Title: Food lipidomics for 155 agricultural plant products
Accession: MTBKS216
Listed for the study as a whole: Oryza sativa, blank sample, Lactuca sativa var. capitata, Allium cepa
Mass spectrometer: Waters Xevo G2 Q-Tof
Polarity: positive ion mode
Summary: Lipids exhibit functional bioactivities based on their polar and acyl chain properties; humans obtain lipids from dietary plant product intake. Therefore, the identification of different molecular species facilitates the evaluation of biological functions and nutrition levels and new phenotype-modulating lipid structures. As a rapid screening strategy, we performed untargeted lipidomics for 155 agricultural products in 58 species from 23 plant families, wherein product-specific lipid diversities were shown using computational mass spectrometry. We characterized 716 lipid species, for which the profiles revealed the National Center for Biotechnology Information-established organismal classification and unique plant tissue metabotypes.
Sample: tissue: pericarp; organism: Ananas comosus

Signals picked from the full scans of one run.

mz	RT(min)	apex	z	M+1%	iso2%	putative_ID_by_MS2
858.619	5.18	2.1e3	1	53	-
783.581	5.18	1.9e3	-	-	-
885.549	5.19	8.7e4	1	67	23
761.576	5.19	2.0e3	-	-	-
943.605	5.21	2.2e3	-	-	-
812.659	5.21	1.8e3	1	42	-
892.739	5.22	3.3e3	1	55	-
601.516	5.22	2.2e3	1	44	-
1096.881	5.22	1.9e3	-	-	-
1358.878	5.23	4.6e3	1	82	-
601.522	5.23	2.3e3	1	41	30
844.684	5.27	3.1e4	1	51	16	C48H93NO10 [M+H]+
866.667	5.27	3.2e3	1	48	-
682.634	5.27	3.0e3	-	-	-
783.588	5.29	2.6e3	-	-	-
624.550	5.30	4.2e3	1	40	-
531.441	5.30	3.9e3	1	28	-
1020.752	5.30	1.7e3	1	66	22
586.540	5.32	4.8e3	-	-	-
576.533	5.33	1.9e3	-	-	-
782.576	5.34	1.9e3	-	-	-
784.580	5.35	2.2e3	1	62	-
806.661	5.36	5.7e3	1	57	-
552.433	5.36	1.9e3	1	38	-
684.199	5.36	1.8e3	-	-	-
577.530	5.36	1.7e3	-	-	-
551.503	5.37	1.8e3	1	45	-
728.634	5.37	1.7e3	1	49	-
686.590	5.39	1.2e4	1	44	15
692.537	5.39	1.9e3	-	-	-
612.555	5.41	3.1e4	1	40	10	DG 34:1, C37H70O5 [M+NH4]+
313.275	5.41	3.1e3	1	23	-
595.529	5.41	2.9e3	-	-	-
339.290	5.41	2.5e3	-	-	-
654.597	5.41	2.4e3	-	-	-
639.545	5.41	2.0e3	1	54	-
707.515	5.41	1.7e3	-	-	-
669.565	5.42	3.4e3	1	53	-
714.611	5.42	2.7e3	1	27	-
1008.827	5.42	2.5e3	-	-	-
700.642	5.44	1.6e4	1	46	11	C42H86NO6+
826.674	5.44	1.2e4	1	46	-
531.440	5.44	4.5e3	-	-	-
808.661	5.44	3.1e3	-	-	-
994.752	5.44	3.0e3	-	-	-
691.521	5.44	1.8e3	-	-	-
872.636	5.47	8.4e3	1	57	25
784.660	5.47	4.1e3	-	-	-
749.625	5.47	3.2e3	1	47	-
808.670	5.47	2.3e3	-	-	-
846.703	5.48	4.3e3	-	-	-
577.519	5.48	4.2e3	1	34	-
638.572	5.49	1.6e4	1	49	11	DG 36:2, C39H72O5 [M+NH4]+
1002.756	5.49	2.8e3	1	43	27
529.416	5.49	2.1e3	-	-	-
692.512	5.49	1.9e3	-	-	-
858.703	5.52	2.2e4	1	54	17	C49H95NO10 [M+H]+
696.650	5.52	2.2e3	1	53	-
880.685	5.53	2.4e3	-	-	-
1032.759	5.55	2.0e3	1	81	62
603.536	5.56	2.7e3	-	-	-
800.614	5.57	2.5e3	1	53	-
828.687	5.58	2.8e3	-	-	-
758.569	5.58	1.7e3	-	-	-
680.610	5.58	1.8e3	-	-	-
775.228	5.60	1.7e3	3	146	-
986.226	5.62	1.9e3	2	62	-
760.559	5.62	4.7e3	1	36	-
670.634	5.63	2.0e3	-	-	-
593.597	5.64	3.0e3	-	-	-
391.284	5.65	1.8e3	-	-	-
760.888	5.66	2.6e3	3	80	-
964.215	5.67	2.1e3	1	29	-
528.502	5.67	1.8e3	1	34	-
854.684	5.67	6.2e3	1	59	21
915.563	5.67	5.5e3	-	-	-
590.552	5.67	3.4e3	1	44	-
544.530	5.67	2.1e3	1	36	-
714.658	5.68	9.0e3	-	-	-
600.534	5.68	3.1e3	1	53	-
745.879	5.68	3.0e3	1	34	-
527.502	5.68	2.9e3	-	-	-
682.639	5.68	2.2e3	-	-	-
916.563	5.69	3.9e3	1	34	-
963.708	5.69	2.1e3	-	-	-
978.749	5.69	2.1e3	-	-	-
822.687	5.69	1.8e3	1	47	-
840.690	5.69	7.2e3	1	49	-
746.212	5.69	3.5e3	3	119	-
715.663	5.70	4.0e3	-	-	-
860.714	5.70	3.6e3	1	60	-
690.504	5.71	2.1e3	-	-	-
614.514	5.72	4.9e3	1	47	-
731.201	5.73	2.6e3	3	111	-
731.533	5.74	3.1e3	3	70	-
894.696	5.74	2.7e3	1	41	-
872.717	5.75	2.5e4	1	54	18	C50H97NO10 [M+H]+
1004.768	5.75	2.1e3	1	54	-
826.632	5.76	3.3e3	1	45	-
710.663	5.76	2.2e3	1	70	-
887.566	5.77	5.6e3	1	65	-
1046.772	5.79	1.5e4	1	69	21	DGDG 42:2, C57H104O15 [M+NH4]+
1051.726	5.79	5.7e3	1	87	-
814.636	5.80	3.5e3	-	-	-
716.522	5.80	2.9e3	3	93	-
842.691	5.82	4.5e3	1	49	29
814.624	5.82	3.4e3	-	-	-
1043.768	5.83	1.9e3	2	116	-
559.472	5.83	2.1e3	1	42	-
1054.781	5.83	2.0e3	-	-	-
716.530	5.83	2.5e3	1	49	-
717.195	5.83	1.9e3	3	65	-
1052.769	5.84	8.1e3	-	-	-
701.853	5.84	2.3e3	3	118	-
959.625	5.84	7.4e3	1	65	24
714.623	5.84	7.1e3	1	50	29
604.564	5.84	2.7e3	1	48	-
706.630	5.86	1.7e3	1	36	-
684.648	5.87	2.0e4	1	53	13	C42H85NO5 [M+H]+
640.554	5.89	4.5e3	-	-	-
687.509	5.89	2.5e3	-	-	-
517.295	5.90	3.9e3	-	-	-
519.297	5.90	3.6e3	1	24	-
686.661	5.90	2.0e3	-	-	-
758.219	5.90	1.8e3	1	65	46
1021.751	5.91	2.4e3	2	122	-
854.705	5.93	7.6e3	1	55	-
1046.783	5.93	4.7e3	1	67	-
836.693	5.93	1.9e3	1	47	28
798.639	5.93	1.8e3	-	-	-
728.674	5.94	7.4e3	1	47	-
874.732	5.94	3.0e3	1	50	-
856.697	5.97	1.8e4	1	56	20	C53H94NO7+
603.492	5.98	2.0e3	-	-	-
886.551	5.98	1.7e3	-	-	-
999.735	5.99	2.5e3	2	106	-
886.729	6.00	3.5e3	1	64	25
559.470	6.01	2.8e3	-	-	-
557.456	6.01	1.9e3	-	-	-
1060.783	6.02	1.0e4	1	64	19
818.682	6.02	9.6e3	1	51	-
978.726	6.02	2.0e3	-	-	-
1065.743	6.03	3.8e3	1	72	25
830.670	6.04	7.8e3	1	49	-
782.640	6.04	2.8e3	1	73	-
828.644	6.05	1.9e4	1	50	-	PE 42:2, C47H90NO8P [M+H]+
747.603	6.05	2.4e3	1	56	-
666.605	6.05	1.9e3	-	-	-
977.722	6.07	3.0e3	2	122	-
755.218	6.07	1.7e3	3	160	-
692.519	6.08	1.9e3	1	26	-
690.508	6.09	1.8e3	-	-	-
871.568	6.12	3.8e5	1	63	21
668.652	6.12	2.1e4	1	52	-
698.663	6.12	1.7e4	1	47	-	C43H87NO5 [M+H]+
844.697	6.12	3.7e3	-	-	-
1055.791	6.12	3.3e3	1	32	-
955.710	6.12	1.9e3	2	123	-
656.582	6.14	2.3e3	-	-	-
845.712	6.14	2.2e3	1	41	-
747.610	6.14	1.9e3	-	-	-
725.871	6.14	1.7e3	3	109	-
832.697	6.18	5.5e4	1	54	-	Sitoindoside I, C51H90O7 [M+NH4]+
1022.780	6.18	1.2e4	-	-	-	C59H108NO12+
397.382	6.18	5.9e3	1	37	-
401.290	6.18	2.3e3	-	-	-
820.696	6.18	2.3e3	1	65	-
1048.794	6.21	1.6e4	1	72	12
618.578	6.21	4.6e3	1	36	-
1024.795	6.21	3.5e3	1	49	15
933.694	6.21	1.9e3	2	114	-
838.652	6.21	1.7e3	-	-	-
782.645	6.23	3.3e3	-	-	-
768.657	6.25	3.1e3	-	-	-
884.717	6.25	2.7e3	-	-	-
1076.810	6.25	2.3e3	-	-	-
1074.798	6.26	9.9e3	-	-	-
1079.750	6.26	3.4e3	1	71	21
858.712	6.29	1.4e4	1	67	18	C53H96NO7+
642.542	6.29	1.1e4	1	45	10
683.568	6.29	2.5e3	1	31	-
453.373	6.29	2.2e3	1	34	-
684.588	6.29	1.8e3	-	-	-
842.655	6.30	4.8e3	1	82	-
570.519	6.30	2.8e3	1	40	-
553.439	6.30	1.9e3	-	-	-
1035.758	6.30	1.7e3	2	114	-
834.716	6.32	2.4e3	-	-	-
1030.786	6.34	3.7e3	1	73	26
1013.745	6.34	2.4e3	2	93	-
682.665	6.37	1.2e4	1	49	-
712.678	6.37	1.1e4	1	33	15
737.475	6.37	4.4e3	1	42	-
613.568	6.37	2.2e3	1	47	-
830.657	6.37	2.2e3	-	-	-
648.603	6.39	2.0e4	1	46	13
632.594	6.39	5.1e3	1	38	16
630.591	6.39	2.0e3	1	42	-
1024.797	6.41	3.9e4	1	62	25	C59H110NO12+
668.578	6.41	5.4e3	1	53	-
1057.802	6.41	2.2e3	-	-	-
991.734	6.41	2.1e3	2	96	-
1029.751	6.43	3.9e3	1	75	-
846.700	6.43	1.8e3	-	-	-
1052.811	6.46	2.2e3	-	-	-
784.655	6.46	2.0e3	1	77	30
557.490	6.47	2.8e3	-	-	-
1050.809	6.49	8.4e3	1	69	-
969.721	6.49	2.1e3	2	98	-
1055.768	6.49	1.7e3	1	70	22
646.587	6.51	2.8e3	-	-	-
1052.826	6.51	1.7e3	1	35	-
585.486	6.52	2.2e3	-	-	-
1076.829	6.53	1.7e3	-	-	-
857.681	6.53	1.7e3	-	-	-
947.710	6.54	2.1e3	1	63	-
749.617	6.54	4.8e3	1	59	20
814.664	6.54	3.8e3	1	62	19
815.664	6.55	2.5e3	1	29	-
1076.813	6.55	2.3e3	1	71	31
873.561	6.55	1.9e3	-	-	-
856.673	6.56	2.4e3	-	-	-
948.211	6.56	2.1e3	-	-	-
391.284	6.58	2.0e3	-	-	-
1038.810	6.61	2.7e3	1	60	26
696.683	6.61	9.0e3	1	56	-
684.609	6.61	6.7e3	1	55	14
872.572	6.61	3.3e3	-	-	-
1032.798	6.62	1.7e3	1	76	32
861.732	6.64	2.6e3	-	-	-
860.728	6.66	4.7e3	-	-	-
572.539	6.68	2.0e3	-	-	-
1026.811	6.70	7.1e3	1	73	28
749.609	6.70	2.1e3	-	-	-
1031.767	6.70	1.8e3	-	-	-
749.618	6.71	3.0e3	1	63	-
688.649	6.71	1.7e3	-	-	-
646.609	6.71	6.8e3	1	42	-
596.596	6.73	2.4e3	-	-	-
850.612	6.74	3.8e3	1	55	-
851.604	6.74	2.2e3	-	-	-
871.569	6.75	3.7e3	1	73	-
670.636	6.78	1.8e3	1	50	18
1052.826	6.81	9.7e3	1	69	21
1057.789	6.81	2.3e3	1	68	-
670.573	6.85	3.0e4	1	50	14
453.372	6.85	5.9e3	1	35	-
712.616	6.85	4.6e3	1	33	-
712.610	6.86	4.9e3	-	-	-
711.601	6.86	4.2e3	-	-	-
660.624	6.88	5.4e3	1	51	9
696.609	6.88	4.2e3	1	41	43
574.550	6.91	1.7e3	-	-	-
864.628	6.93	3.5e3	1	75	-
585.522	6.94	2.5e3	-	-	-
1466.999	6.97	2.1e3	1	45	-
846.290	6.99	1.7e3	1	71	-
723.666	7.02	1.8e3	-	-	-
722.660	7.04	3.7e3	-	-	-
812.652	7.12	2.7e4	1	63	17
853.677	7.12	6.2e3	-	-	-
854.686	7.12	5.9e3	-	-	-
795.624	7.12	5.9e3	1	39	10
712.642	7.12	5.8e3	1	62	-
197.082	7.12	2.3e3	-	-	-
698.593	7.12	1.7e3	1	65	-
768.663	7.14	3.6e4	1	58	17
857.534	7.16	1.1e4	1	60	101
750.627	7.16	1.0e4	-	-	-
751.632	7.16	9.6e3	1	33	-
749.621	7.16	2.5e3	-	-	-
890.720	7.18	2.2e4	1	61	19
931.745	7.18	2.9e3	-	-	-
674.644	7.20	6.0e3	1	53	-
932.763	7.20	2.4e3	-	-	-
698.666	7.23	2.2e3	-	-	-
882.733	7.25	2.1e3	1	47	-
981.273	7.31	2.1e3	1	67	-
688.658	7.35	4.2e3	1	41	15
698.606	7.37	2.5e4	1	52	13
453.375	7.37	2.9e3	-	-	-
739.632	7.38	4.3e3	-	-	-
453.372	7.38	3.5e3	1	32	-
866.716	7.38	2.8e3	-	-	-
740.643	7.39	3.7e3	-	-	-
726.632	7.39	1.8e3	-	-	-
934.773	7.44	9.0e3	1	47	-
935.777	7.44	4.4e3	-	-	-
1008.816	7.44	3.0e3	1	51	-
906.747	7.44	1.7e3	1	71	-
892.735	7.45	6.8e4	1	66	21	TG 54:8, C57H94O6 [M+NH4]+
895.743	7.45	3.6e3	-	-	-
897.690	7.45	3.4e3	1	68	17
962.769	7.45	2.0e3	-	-	-
933.762	7.46	6.8e3	-	-	-
920.764	7.46	2.7e3	1	63	23
854.721	7.48	1.7e3	-	-	-
391.283	7.50	1.7e3	-	-	-
782.721	7.51	2.3e3	-	-	-
740.675	7.52	1.2e4	1	52	16	C45H86O6 [M+NH4]+
782.713	7.52	2.0e3	1	64	-
842.721	7.55	3.1e3	-	-	-
766.688	7.57	3.6e3	-	-	-
767.694	7.58	2.1e3	-	-	-
792.706	7.63	1.7e3	-	-	-
602.587	7.64	4.1e3	1	47	12
868.737	7.67	2.4e4	1	53	19	TG 52:6, C55H94O6 [M+NH4]+
909.765	7.67	2.7e3	1	86	-
894.752	7.71	1.1e5	1	64	22
536.437	7.71	1.6e4	1	46	12
936.790	7.71	1.2e4	1	50	20
922.779	7.71	3.5e3	1	58	-
1010.831	7.71	2.0e3	-	-	-
935.783	7.74	9.3e3	-	-	-
899.708	7.74	3.6e3	1	80	20
908.777	7.74	2.1e3	-	-	-
965.791	7.74	1.7e3	-	-	-
856.737	7.75	1.9e3	1	76	-
971.587	7.80	2.4e3	1	48	-
880.716	7.81	2.5e4	1	67	30
921.745	7.81	5.3e3	-	-	-
863.692	7.81	2.7e3	1	71	23
883.754	7.81	2.7e3	-	-	-
844.735	7.82	3.6e3	1	67	-
706.649	7.82	1.9e3	1	57	26
766.647	7.86	1.0e5	1	66	22
857.518	7.86	1.3e4	1	51	13
855.521	7.86	1.1e4	1	57	-
749.621	7.86	2.8e3	-	-	-
750.630	7.86	2.7e3	1	19	-
808.695	7.86	2.7e3	1	56	-
930.810	7.86	2.1e3	-	-	-
726.638	7.88	1.5e4	1	47	13
749.613	7.88	4.6e3	-	-	-
453.373	7.88	2.1e3	1	43	-
769.706	7.92	5.2e3	1	20	-
884.767	7.94	1.9e3	1	62	40
870.751	7.95	6.5e4	1	58	19	C55H100NO6+
912.789	7.95	6.5e3	1	46	-
875.708	7.95	2.1e3	-	-	-
794.718	7.97	5.1e3	1	41	-
910.789	7.98	2.3e3	-	-	-
896.768	7.99	1.1e5	1	65	23	TG 54:6, C57H98O6 [M+NH4]+
938.804	7.99	1.1e4	1	45	14
937.793	7.99	9.1e3	-	-	-
944.825	7.99	4.9e3	1	70	22
901.726	7.99	3.9e3	-	-	-
1012.851	7.99	2.8e3	1	46	-
924.801	8.01	3.3e3	1	59	-
966.813	8.01	2.3e3	1	95	38
858.748	8.05	3.5e3	1	52	-
820.734	8.05	3.4e3	1	67	29
782.722	8.05	1.9e3	-	-	-
782.707	8.10	2.0e3	-	-	-
707.688	8.11	2.9e3	-	-	-
708.686	8.11	2.6e3	-	-	-
923.789	8.12	3.6e3	-	-	-
782.734	8.12	1.7e3	1	77	-
922.783	8.13	5.8e3	-	-	-
630.616	8.13	3.0e3	1	40	-
391.284	8.15	2.4e3	-	-	-
682.648	8.16	3.5e3	-	-	-
884.768	8.16	4.5e3	1	88	-
808.731	8.16	2.8e3	-	-	-
846.752	8.20	1.3e4	1	58	18	TG 50:3, C53H96O6 [M+NH4]+
888.792	8.20	2.2e3	1	37	15
958.839	8.20	1.7e3	1	71	28
914.804	8.23	9.2e3	1	37	20
877.722	8.23	3.0e3	1	58	-
887.790	8.23	2.2e3	-	-	-
872.767	8.24	8.2e4	1	59	20
913.794	8.24	8.0e3	-	-	-
988.853	8.26	2.2e3	1	65	33
898.783	8.30	7.2e4	1	63	24	TG 54:5, C57H100O6 [M+NH4]+
1014.869	8.30	2.1e3	-	-	-
968.834	8.30	1.8e3	-	-	-
940.823	8.31	8.0e3	1	49	-
939.812	8.31	6.9e3	-	-	-
903.741	8.31	3.2e3	1	57	17
796.737	8.33	4.8e3	-	-	-
860.767	8.34	2.6e3	1	81	-
927.823	8.34	1.8e3	-	-	-
797.741	8.36	2.7e3	1	29	-
924.807	8.40	1.3e4	1	70	30
822.751	8.40	6.0e3	1	66	28
966.849	8.42	2.0e3	-	-	-
965.838	8.44	1.8e3	-	-	-
886.783	8.46	5.6e3	1	64	18
927.809	8.46	1.7e3	1	79	-
853.724	8.48	2.1e3	-	-	-
890.804	8.49	4.7e3	1	47	16
848.767	8.50	3.2e4	1	61	19	TG 50:2, C53H98O6 [M+NH4]+
889.794	8.50	4.3e3	-	-	-
924.792	8.52	2.8e3	1	57	-
810.747	8.54	2.4e3	1	55	-
874.781	8.55	6.2e4	1	62	21	TG 52:3, C55H100O6 [M+NH4]+
916.821	8.55	6.1e3	1	56	-
915.807	8.56	6.5e3	-	-	-
879.741	8.56	3.3e3	1	76	-
944.823	8.56	1.8e3	1	50	-
